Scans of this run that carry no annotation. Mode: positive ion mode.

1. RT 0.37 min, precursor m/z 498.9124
strong (>30%): 158.9671 365.1149
medium (5-30%): 103.0757 116.0992 162.0544 188.9761 216.9818 226.9523 294.9684 362.2353

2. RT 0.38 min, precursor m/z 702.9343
strong (>30%): 158.9620
medium (5-30%): 201.1598 203.0679 225.0484 226.9400 434.1471 456.9619 569.3234
weak (<5%): 200.9654 315.9675

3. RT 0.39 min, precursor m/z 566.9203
strong (>30%): 202.1127 310.9395
medium (5-30%): 145.0459 158.9645 216.9456 226.9955 228.9387 284.1685 320.1749 402.2156

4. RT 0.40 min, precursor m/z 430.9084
strong (>30%): 115.0390 159.0677 216.1207
medium (5-30%): 102.0955 145.0188 149.0204 157.0177 162.9203 217.1144 228.0448

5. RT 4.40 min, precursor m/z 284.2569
strong (>30%): 102.0893
medium (5-30%): 103.0383 111.0710 114.0951 116.1014 117.1133 129.0638 146.0778 148.0205 225.0514

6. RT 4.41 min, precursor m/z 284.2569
strong (>30%): 102.0872
medium (5-30%): 100.1122 103.0923 109.0981 116.1102 117.0646 120.0813 128.1449 130.0652 189.1393

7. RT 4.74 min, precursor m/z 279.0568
strong (>30%): 201.0437
medium (5-30%): 128.0592 171.0340 173.0521 202.0487
weak (<5%): 129.0684 183.0352

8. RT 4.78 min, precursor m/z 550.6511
strong (>30%): 298.3481
medium (5-30%): 299.3526

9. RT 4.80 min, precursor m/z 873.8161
strong (>30%): 321.2375 351.2257 523.4673 545.4425 577.5056 615.4894 616.5000 617.4554 619.4807 645.4805

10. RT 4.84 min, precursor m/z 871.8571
strong (>30%): 321.2411 551.5089 615.4894 616.4899
medium (5-30%): 109.1045 313.2819 319.2164 552.5088 614.4746 617.4453

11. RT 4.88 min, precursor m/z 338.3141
strong (>30%): 256.2618
medium (5-30%): 100.0754 102.0913 109.1003 116.1036 121.0968 135.1187 257.2650 258.2735
weak (<5%): 107.0858

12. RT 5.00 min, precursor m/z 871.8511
strong (>30%): 321.2411 551.5089 615.4894
medium (5-30%): 313.2710 319.2200 552.5040 577.5007 599.4933 614.4848 616.4949

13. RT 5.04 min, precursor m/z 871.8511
strong (>30%): 313.2710 319.2200 321.2375 551.5041 615.4793 616.5000
medium (5-30%): 523.4813 552.5040 614.4848 617.4504

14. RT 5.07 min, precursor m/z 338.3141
strong (>30%): 107.0815 109.0981 111.0774 114.0864 121.0968 135.1163
medium (5-30%): 100.0754 105.0712 125.0920 152.0605

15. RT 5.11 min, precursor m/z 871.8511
strong (>30%): 321.2411 551.4993 615.4894 616.4949
medium (5-30%): 313.2746 319.2164 320.2335 322.2394 552.5088 614.4746

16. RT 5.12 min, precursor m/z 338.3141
strong (>30%): 100.0733 105.0670 107.0836 109.0981 111.0774 114.0929 121.0968 135.1139
medium (5-30%): 123.1136 125.0943

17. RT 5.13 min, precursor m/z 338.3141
strong (>30%): 100.0774 105.0712 107.0815 109.1003 111.0753 114.0885 121.0991 128.1102 135.1163 149.1353

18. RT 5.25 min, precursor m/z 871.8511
strong (>30%): 321.2375 615.4945
medium (5-30%): 313.2855 319.2200 523.4626 551.5041 614.4797 616.4949 617.4504 645.4909

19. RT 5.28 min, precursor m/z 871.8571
strong (>30%): 321.2375 615.4945
medium (5-30%): 313.2710 319.2273 320.2225 351.2296 551.4993 614.4899 616.5101 645.4857

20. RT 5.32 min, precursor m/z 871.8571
strong (>30%): 321.2375 615.4996
medium (5-30%): 319.2310 320.2298 523.4719 551.4993 614.4695 616.5000 617.4504 645.4857

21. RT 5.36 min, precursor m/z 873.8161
strong (>30%): 321.2375 351.2257 523.4719 545.4425 577.5204 615.4996 616.5101 617.4402 618.4575 645.4909

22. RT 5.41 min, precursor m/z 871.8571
strong (>30%): 321.2338 615.4945
medium (5-30%): 313.2782 319.2310 320.2261 551.5041 614.4797 616.4899 617.4402 645.4857

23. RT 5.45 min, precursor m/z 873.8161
strong (>30%): 321.2301 351.2296 523.4813 545.4473 577.5302 615.4894 616.5000 617.4554 619.4653 645.4909

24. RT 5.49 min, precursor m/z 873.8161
strong (>30%): 321.2301 351.2296 523.4719 545.4473 577.5154 616.5000 617.4453 619.4603 645.4753 871.7229

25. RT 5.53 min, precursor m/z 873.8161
strong (>30%): 321.2411 351.2296 545.4473 577.5154 591.4398 599.5133 615.5046 616.4949 617.4606 645.4857

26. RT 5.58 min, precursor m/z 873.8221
strong (>30%): 321.2301 351.2296 523.4766 545.4616 615.4894 616.4949 617.4554 619.4755 645.4753 871.7350

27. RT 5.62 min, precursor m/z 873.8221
strong (>30%): 321.2375 351.2257 523.4719 545.4473 577.5253 615.4945 616.4949 617.4554 619.4653 645.4857

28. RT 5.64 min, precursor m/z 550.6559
strong (>30%): 298.3445
medium (5-30%): 107.9684 299.3490

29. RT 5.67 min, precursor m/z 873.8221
strong (>30%): 321.2338 351.2334 523.4673 545.4520 577.5106 599.5083 615.4894 616.5000 617.4606 645.4857

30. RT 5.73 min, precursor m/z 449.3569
strong (>30%): 149.0229 150.0337 404.3111
medium (5-30%): 110.0576 111.9850 127.0402 145.1050 217.0994 225.1098 337.2188

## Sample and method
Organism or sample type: Gambierdiscus balechii
Run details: strain: GtoxSAM092414; method: DDA UPLC-HRMS/MS; material: dinoflagellate cell extract
Study: Global mass spectrometric analysis reveals chemical diversity of secondary metabolites and 44-methylgambierone production in Philippine Gambierdiscus strains
MassIVE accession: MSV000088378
